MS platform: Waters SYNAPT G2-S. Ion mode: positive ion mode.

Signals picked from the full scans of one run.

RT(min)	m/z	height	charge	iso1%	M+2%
9.32	594.457	2.8e3	1	39	-
9.32	555.387	2.8e3	1	33	-
9.32	309.279	2.4e3	1	26	-
9.32	369.297	2.2e3	-	-	-
9.32	577.431	2.1e3	1	44	-
9.32	659.412	1.9e3	1	29	-
9.32	615.387	1.9e3	-	-	-
9.32	385.272	1.8e3	-	-	-
9.32	621.455	1.8e3	1	51	-
9.32	325.271	1.8e3	-	-	-
9.32	151.096	1.6e3	-	-	-
9.32	644.456	1.4e3	-	-	-
9.32	703.438	1.4e3	1	40	-
9.32	665.483	1.4e3	1	27	-
9.32	687.465	9.7e2	-	-	-
9.32	689.484	5.1e2	-	-	-
9.34	643.436	1.8e3	-	-	-
9.34	371.127	8.0e2	-	-	-
9.34	550.416	5.3e2	-	-	-
9.34	355.150	5.0e2	-	-	-
9.34	550.341	4.9e2	-	-	-
9.34	473.305	4.4e2	-	-	-
9.36	814.577	9.3e2	-	-	-
9.36	815.597	4.5e2	-	-	-
9.38	413.270	5.6e2	-	-	-
9.39	439.424	8.4e2	-	-	-
9.39	577.439	4.6e2	-	-	-
9.41	904.689	1.0e3	1	51	-
9.41	414.430	7.4e2	-	-	-
9.41	357.211	5.4e2	-	-	-
9.41	794.635	5.1e2	-	-	-
9.41	258.279	5.1e2	-	-	-
9.41	758.564	4.5e2	-	-	-
9.41	823.316	4.5e2	-	-	-
9.44	355.284	1.4e3	-	-	-
9.44	516.425	1.3e3	-	-	-
9.44	544.456	1.0e3	-	-	-
9.44	395.205	7.8e2	-	-	-
9.44	810.754	7.7e2	-	-	-
9.44	297.240	7.6e2	-	-	-
9.44	822.752	7.5e2	-	-	-
9.44	824.769	7.5e2	-	-	-
9.44	665.423	7.3e2	-	-	-
9.44	829.678	6.1e2	-	-	-
9.44	801.691	4.8e2	-	-	-
9.44	719.543	4.6e2	-	-	-
9.44	871.717	4.6e2	-	-	-
9.44	820.737	4.2e2	-	-	-
9.44	827.708	4.0e2	-	-	-
9.44	177.112	3.9e2	-	-	-
9.46	565.386	1.1e3	1	33	-
9.46	465.318	9.6e2	-	-	-
9.46	402.359	5.1e2	-	-	-
9.46	399.180	4.3e2	-	-	-
9.47	521.380	1.1e3	-	-	-
9.47	283.263	9.2e2	-	-	-
9.47	818.618	8.7e2	1	84	-
9.47	443.205	7.7e2	-	-	-
9.47	327.252	7.1e2	-	-	-
9.47	415.151	5.7e2	-	-	-
9.47	862.650	5.5e2	-	-	-
9.47	750.601	5.2e2	-	-	-
9.47	706.580	3.8e2	-	-	-
9.49	774.593	1.3e3	-	-	-
9.49	459.178	7.2e2	-	-	-
9.49	357.146	6.1e2	-	-	-
9.49	357.240	5.4e2	-	-	-
9.49	750.612	5.4e2	-	-	-
9.49	871.709	4.4e2	-	-	-
9.49	389.095	4.3e2	-	-	-
9.49	829.724	4.0e2	-	-	-
9.49	705.501	3.8e2	-	-	-
9.51	319.284	1.3e3	-	-	-
9.51	341.266	6.1e2	-	-	-
9.51	373.121	5.4e2	-	-	-
9.51	688.520	4.7e2	-	-	-
9.51	732.594	4.4e2	-	-	-
9.52	686.541	2.3e3	-	-	-
9.52	284.294	1.3e3	-	-	-
9.52	730.564	1.3e3	-	-	-
9.52	777.537	5.7e2	-	-	-
9.52	776.536	4.7e2	-	-	-
9.52	577.335	4.0e2	-	-	-
9.52	401.264	3.9e2	-	-	-
9.54	642.512	2.6e3	-	-	-
9.54	363.310	2.2e3	1	23	-
9.54	600.467	1.5e3	1	43	-
9.54	776.624	1.2e3	1	46	-
9.54	644.493	8.7e2	-	-	-
9.54	380.337	6.9e2	-	-	-
9.54	781.577	6.4e2	-	-	-
9.54	385.291	5.5e2	-	-	-
9.56	598.487	3.1e3	-	-	-
9.56	733.514	1.9e3	1	61	-
9.56	483.176	7.8e2	-	-	-
9.56	531.256	6.8e2	-	-	-
9.56	429.318	6.6e2	-	-	-
9.56	445.224	5.4e2	-	-	-
9.56	473.344	5.3e2	1	35	-
9.56	198.990	4.5e2	-	-	-
9.56	461.193	4.0e2	-	-	-
9.56	733.539	3.9e2	-	-	-
9.58	512.414	3.3e3	1	36	-
9.58	554.462	3.1e3	-	-	-
9.58	711.503	2.7e3	-	-	-
9.58	468.389	2.7e3	1	29	-
9.58	556.441	2.7e3	1	27	-
9.58	407.336	1.3e3	1	27	-
9.58	424.362	1.3e3	1	32	-
9.58	451.363	1.2e3	-	-	-
9.58	547.230	8.7e2	1	30	-
9.58	445.291	8.2e2	-	-	-
9.58	577.367	8.0e2	-	-	-
9.58	489.319	7.4e2	-	-	-
9.58	591.256	7.3e2	-	-	-
9.58	467.204	6.5e2	-	-	-
9.58	962.732	6.0e2	1	58	-
9.58	517.372	5.8e2	-	-	-
9.58	533.345	4.9e2	-	-	-
9.58	371.105	4.9e2	-	-	-
9.58	495.389	4.8e2	-	-	-
9.58	593.345	4.3e2	-	-	-
9.58	499.149	4.1e2	-	-	-
9.58	753.530	3.9e2	-	-	-
9.59	689.489	4.2e3	-	-	-
9.59	405.356	2.7e3	-	-	-
9.59	510.436	2.6e3	-	-	-
9.59	449.383	2.1e3	-	-	-
9.59	466.408	1.8e3	-	-	-
9.59	355.130	6.6e2	-	-	-
9.59	575.282	6.3e2	-	-	-
9.59	737.552	4.8e2	-	-	-
9.59	733.520	4.7e2	-	-	-
9.61	667.477	4.9e3	2	73	-
9.61	339.157	7.1e2	-	-	-
9.61	383.314	6.7e2	-	-	-
9.63	623.451	6.8e3	-	-	-
9.63	645.464	5.6e3	2	79	-
9.64	601.437	7.5e3	2	68	-
9.64	694.519	4.4e2	-	-	-
9.66	190.050	5.9e2	-	-	-
9.66	703.544	4.4e2	-	-	-
9.68	392.313	9.4e2	-	-	-
9.71	535.398	5.1e3	-	-	-
9.71	549.410	1.2e3	-	-	-
9.71	493.349	9.3e2	1	47	-
9.71	565.383	9.2e2	-	-	-
9.71	714.586	7.2e2	1	40	-
9.71	439.298	5.9e2	-	-	-
9.71	831.679	5.5e2	1	58	-
9.71	489.288	4.4e2	-	-	-
9.71	689.528	4.3e2	-	-	-
9.71	399.324	4.0e2	-	-	-
9.71	836.767	3.8e2	1	53	-
9.72	482.859	3.6e3	2	42	-
9.72	491.372	3.5e3	-	-	-
9.72	133.086	5.2e2	-	-	-
9.72	577.430	4.4e2	-	-	-
9.72	371.162	4.3e2	-	-	-
9.74	920.688	3.3e3	-	-	-
9.74	469.359	1.5e3	-	-	-
9.74	732.501	6.5e2	-	-	-
9.74	776.616	5.8e2	-	-	-
9.74	726.534	5.6e2	-	-	-
9.74	402.358	4.6e2	-	-	-
9.76	519.404	8.5e2	2	70	-
9.76	453.440	7.1e2	-	-	-
9.76	445.260	5.2e2	-	-	-
9.76	772.577	4.4e2	-	-	-
9.76	144.044	3.9e2	-	-	-
9.78	832.635	4.0e3	1	45	-
9.78	511.391	6.1e2	-	-	-
9.78	728.548	5.9e2	-	-	-
9.78	510.891	5.6e2	-	-	-
9.78	387.136	4.4e2	-	-	-
9.78	1020.775	4.2e2	-	-	-
9.79	788.608	4.2e3	1	36	-
9.79	688.493	1.3e3	-	-	-
9.79	684.525	7.6e2	1	55	-
9.81	744.581	4.0e3	1	39	-
9.81	377.325	4.4e2	-	-	-
9.83	700.556	3.3e3	-	-	-
9.83	593.342	8.5e2	-	-	-
9.83	577.370	5.2e2	-	-	-
9.83	738.567	4.5e2	-	-	-
9.83	621.358	3.8e2	-	-	-
9.84	570.460	5.3e2	-	-	-
9.84	526.425	5.3e2	-	-	-
9.84	240.232	4.9e2	-	-	-
9.84	733.527	4.3e2	-	-	-
9.86	656.530	2.7e3	-	-	-
9.86	284.331	6.1e2	-	-	-
9.86	514.532	5.5e2	-	-	-
9.88	612.503	2.1e3	-	-	-
9.88	406.328	8.3e2	-	-	-
9.88	489.207	6.8e2	-	-	-
9.88	795.599	4.0e2	-	-	-
9.88	732.588	3.8e2	-	-	-
9.90	568.477	2.4e3	-	-	-
9.90	524.450	2.3e3	-	-	-
